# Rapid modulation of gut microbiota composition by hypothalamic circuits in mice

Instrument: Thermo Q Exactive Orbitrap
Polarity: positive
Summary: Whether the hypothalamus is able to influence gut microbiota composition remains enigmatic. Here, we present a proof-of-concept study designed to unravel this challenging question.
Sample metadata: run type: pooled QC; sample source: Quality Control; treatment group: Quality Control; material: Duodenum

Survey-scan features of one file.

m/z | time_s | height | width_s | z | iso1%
123.941 | 1194 | 2.2e5 | 109 | - | -
192.944 | 1194 | 2.1e5 | 100 | - | -
80.948 | 1194 | 1.2e5 | 157 | - | -
208.918 | 1194 | 8.1e4 | 80 | - | -
82.945 | 1194 | 4.5e4 | 183 | - | -
90.094 | 1194 | 4.1e4 | 64 | - | -
250.903 | 1194 | 3.7e4 | 96 | - | -
215.980 | 1194 | 2.6e4 | 48 | - | -
113.084 | 1200 | 8.0e4 | 16 | - | -
134.070 | 1200 | 5.4e4 | 26 | - | -
136.087 | 1200 | 5.1e4 | 22 | - | -
188.176 | 1204 | 5.7e5 | 16 | 1 | 7
227.925 | 1204 | 3.8e4 | 99 | - | -
103.123 | 1207 | 1.2e5 | 16 | - | -
200.997 | 1207 | 3.0e4 | 196 | - | -
92.037 | 1207 | 2.7e4 | 35 | - | -
104.071 | 1210 | 1.1e6 | 58 | - | -
83.040 | 1210 | 1.3e5 | 29 | - | -
164.107 | 1213 | 3.9e4 | 587 | - | -
83.069 | 1213 | 2.9e4 | 45 | - | -
168.065 | 1213 | 2.8e4 | 32 | - | -
183.113 | 1213 | 2.6e4 | 42 | - | -
83.081 | 1219 | 1.4e5 | 177 | - | -
159.149 | 1223 | 1.2e5 | 19 | - | -
142.097 | 1226 | 9.1e4 | 26 | - | -
312.943 | 1226 | 6.4e4 | 42 | - | -
227.954 | 1226 | 4.0e4 | 38 | - | -
241.049 | 1226 | 3.8e4 | 22 | - | -
211.108 | 1226 | 3.1e4 | 19 | - | -
138.103 | 1226 | 2.6e4 | 61 | - | -
181.028 | 1229 | 7.4e5 | 38 | 1 | 7
208.039 | 1229 | 4.5e5 | 42 | 1 | 7
225.029 | 1229 | 3.8e5 | 45 | 1 | 7
193.974 | 1229 | 3.0e5 | 42 | - | -
125.986 | 1229 | 2.8e5 | 38 | - | -
102.034 | 1229 | 1.5e5 | 38 | - | -
227.034 | 1229 | 1.5e5 | 38 | - | -
122.547 | 1229 | 1.2e5 | 45 | - | -
186.019 | 1229 | 1.1e5 | 42 | - | -
210.964 | 1229 | 1.1e5 | 45 | - | -
186.007 | 1229 | 9.9e4 | 38 | - | -
268.980 | 1229 | 8.9e4 | 80 | - | -
296.970 | 1229 | 7.9e4 | 29 | - | -
139.018 | 1229 | 7.3e4 | 38 | - | -
140.001 | 1229 | 7.1e4 | 38 | - | -
348.310 | 1229 | 6.8e4 | 697 | - | -
611.543 | 1229 | 6.1e4 | 424 | - | -
313.961 | 1229 | 5.9e4 | 22 | - | -
251.990 | 1229 | 5.8e4 | 48 | - | -
222.055 | 1229 | 5.0e4 | 42 | - | -
292.227 | 1229 | 4.3e4 | 93 | - | -
255.944 | 1229 | 4.3e4 | 22 | - | -
237.925 | 1229 | 4.2e4 | 45 | - | -
244.035 | 1229 | 4.1e4 | 38 | - | -
222.998 | 1229 | 3.6e4 | 55 | - | -
174.160 | 1229 | 3.0e4 | 19 | - | -
200.034 | 1229 | 2.6e4 | 26 | - | -
144.982 | 1232 | 1.2e6 | 51 | - | -
184.003 | 1232 | 3.0e5 | 48 | - | -
129.139 | 1232 | 1.1e5 | 16 | - | -
220.934 | 1232 | 6.9e4 | 42 | - | -
171.006 | 1232 | 6.5e4 | 42 | - | -
213.018 | 1232 | 5.9e4 | 42 | - | -
241.961 | 1232 | 5.4e4 | 67 | - | -
203.009 | 1232 | 5.1e4 | 58 | - | -
200.023 | 1232 | 4.6e4 | 26 | - | -
222.112 | 1232 | 3.1e4 | 42 | - | -
170.129 | 1232 | 2.9e4 | 19 | - | -
355.340 | 1232 | 2.9e4 | 132 | - | -
169.134 | 1232 | 2.8e4 | 61 | - | -
323.931 | 1232 | 2.8e4 | 19 | - | -
114.100 | 1242 | 5.3e4 | 39 | - | -
189.102 | 1242 | 2.7e4 | 26 | - | -
208.133 | 1245 | 3.4e4 | 298 | - | -
131.120 | 1245 | 3.0e4 | 80 | - | -
222.134 | 1245 | 2.9e4 | 64 | - | -
196.108 | 1245 | 2.7e4 | 35 | - | -
104.071 | 1248 | 9.0e5 | 19 | - | -
155.093 | 1248 | 5.5e4 | 22 | - | -
114.074 | 1248 | 3.1e4 | 42 | - | -
173.043 | 1248 | 3.0e4 | 42 | - | -
145.097 | 1255 | 2.9e4 | 42 | - | -
144.982 | 1264 | 1.2e6 | 19 | - | -
506.493 | 1264 | 2.8e4 | 45 | - | -
639.574 | 1268 | 5.8e4 | 392 | - | -
81.043 | 1271 | 1.1e5 | 148 | - | -
636.555 | 1271 | 6.1e4 | 693 | - | -
147.984 | 1271 | 3.1e4 | 148 | - | -
92.037 | 1271 | 3.1e4 | 29 | - | -
353.268 | 1274 | 2.8e4 | 55 | - | -
114.073 | 1277 | 6.2e4 | 77 | - | -
207.088 | 1277 | 3.1e4 | 100 | - | -
132.097 | 1277 | 2.9e4 | 42 | - | -
83.064 | 1284 | 1.4e5 | 16 | - | -
83.040 | 1284 | 1.3e5 | 35 | - | -
348.070 | 1284 | 3.1e4 | 51 | - | -
210.124 | 1284 | 2.9e4 | 32 | - | -
105.953 | 1284 | 2.6e4 | 61 | - | -
83.058 | 1287 | 3.5e5 | 42 | - | -
114.062 | 1287 | 2.1e5 | 112 | - | -
267.962 | 1287 | 3.1e4 | 48 | - | -
326.305 | 1287 | 2.8e4 | 58 | - | -
250.972 | 1287 | 2.7e4 | 35 | - | -
168.113 | 1287 | 2.6e4 | 61 | - | -
104.071 | 1290 | 1.1e6 | 55 | - | -
84.066 | 1290 | 4.3e4 | 35 | - | -
758.567 | 1293 | 3.1e4 | 100 | - | -
173.043 | 1293 | 2.9e4 | 29 | - | -
114.098 | 1303 | 6.9e4 | 71 | - | -
231.170 | 1303 | 5.1e4 | 71 | - | -
137.051 | 1303 | 2.6e4 | 93 | - | -
72.081 | 1306 | 1.2e6 | 29 | 1 | 4
114.062 | 1306 | 2.0e5 | 96 | - | -
110.060 | 1306 | 1.1e5 | 32 | - | -
111.090 | 1306 | 7.0e4 | 16 | - | -
227.139 | 1306 | 3.5e4 | 87 | - | -
172.097 | 1306 | 3.3e4 | 321 | - | -
178.123 | 1309 | 7.2e4 | 479 | - | -
75.063 | 1309 | 3.9e4 | 183 | - | -
139.095 | 1309 | 3.7e4 | 263 | - | -
164.920 | 1309 | 2.9e4 | 35 | - | -
295.226 | 1309 | 2.9e4 | 16 | - | -
174.149 | 1309 | 2.8e4 | 29 | - | -
206.154 | 1309 | 2.7e4 | 32 | - | -
225.123 | 1309 | 2.6e4 | 45 | - | -
74.071 | 1313 | 8.4e4 | 26 | - | -
139.119 | 1316 | 1.0e6 | 16 | - | -
138.116 | 1316 | 5.6e4 | 16 | - | -
134.106 | 1316 | 4.2e4 | 29 | - | -
227.925 | 1316 | 3.7e4 | 423 | - | -
230.211 | 1316 | 3.6e4 | 523 | - | -
95.063 | 1316 | 3.2e4 | 38 | - | -
107.060 | 1316 | 3.1e4 | 266 | - | -
158.154 | 1316 | 3.0e4 | 119 | - | -
235.119 | 1316 | 2.6e4 | 112 | - | -
144.982 | 1319 | 1.3e6 | 61 | - | -
141.113 | 1319 | 5.5e5 | 452 | - | -
114.062 | 1319 | 2.3e5 | 189 | - | -
634.540 | 1319 | 1.5e5 | 780 | - | -
83.040 | 1319 | 1.3e5 | 26 | - | -
114.034 | 1319 | 7.4e4 | 45 | - | -
142.939 | 1319 | 5.1e4 | 167 | - | -
131.120 | 1319 | 3.4e4 | 231 | - | -
202.144 | 1319 | 3.1e4 | 29 | - | -
348.070 | 1319 | 3.0e4 | 29 | - | -
147.984 | 1319 | 3.0e4 | 42 | - | -
135.003 | 1322 | 8.7e4 | 138 | - | -
126.128 | 1322 | 3.1e4 | 102 | - | -
182.118 | 1322 | 2.8e4 | 32 | - | -
168.065 | 1322 | 2.7e4 | 32 | - | -
189.102 | 1322 | 2.6e4 | 141 | - | -
134.045 | 1322 | 2.6e4 | 48 | - | -
74.060 | 1326 | 9.1e5 | 256 | - | -
118.066 | 1326 | 1.6e5 | 13 | - | -
223.962 | 1332 | 3.2e4 | 311 | - | -
110.060 | 1335 | 8.7e4 | 13 | - | -
420.310 | 1335 | 3.3e4 | 266 | - | -
211.108 | 1335 | 3.0e4 | 70 | - | -
109.076 | 1335 | 2.7e4 | 182 | - | -
218.981 | 1338 | 3.2e4 | 83 | - | -
174.135 | 1342 | 6.4e4 | 16 | - | -
90.058 | 1342 | 5.6e4 | 38 | - | -
658.539 | 1342 | 3.8e4 | 359 | - | -
212.139 | 1342 | 2.9e4 | 131 | - | -
758.567 | 1342 | 2.8e4 | 29 | - | -
150.058 | 1345 | 1.4e6 | 51 | - | -
104.071 | 1345 | 1.3e6 | 38 | - | -
122.084 | 1345 | 7.4e5 | 26 | - | -
209.946 | 1345 | 1.4e5 | 372 | - | -
83.081 | 1345 | 1.4e5 | 32 | - | -
133.032 | 1345 | 9.7e4 | 67 | - | -
114.099 | 1345 | 7.1e4 | 32 | - | -
180.087 | 1345 | 3.8e4 | 218 | - | -
129.105 | 1345 | 3.5e4 | 74 | - | -
155.974 | 1345 | 3.4e4 | 301 | - | -
161.128 | 1345 | 3.2e4 | 45 | - | -
136.043 | 1345 | 3.0e4 | 38 | - | -
144.138 | 1345 | 2.7e4 | 35 | - | -
257.934 | 1345 | 2.7e4 | 54 | - | -
112.039 | 1345 | 2.6e4 | 90 | - | -
250.972 | 1351 | 2.7e4 | 64 | - | -
61.040 | 1354 | 5.2e5 | 423 | - | -
94.062 | 1354 | 2.5e5 | 22 | - | -
117.066 | 1354 | 7.1e4 | 26 | - | -
174.953 | 1354 | 2.9e4 | 131 | - | -
215.980 | 1354 | 2.9e4 | 93 | - | -
79.990 | 1357 | 5.8e5 | 414 | - | -
65.019 | 1357 | 9.3e4 | 745 | - | -
154.990 | 1357 | 6.5e4 | 408 | - | -
396.310 | 1357 | 6.2e4 | 488 | - | -
181.014 | 1357 | 3.9e4 | 183 | - | -
132.003 | 1357 | 3.7e4 | 166 | - | -
158.154 | 1357 | 3.5e4 | 35 | - | -
217.105 | 1357 | 3.3e4 | 266 | - | -
232.912 | 1357 | 3.2e4 | 58 | - | -
168.113 | 1357 | 2.8e4 | 58 | - | -
393.297 | 1357 | 2.7e4 | 109 | - | -
90.977 | 1361 | 1.2e5 | 337 | - | -
90.094 | 1361 | 4.5e4 | 45 | - | -
92.037 | 1361 | 3.2e4 | 19 | - | -
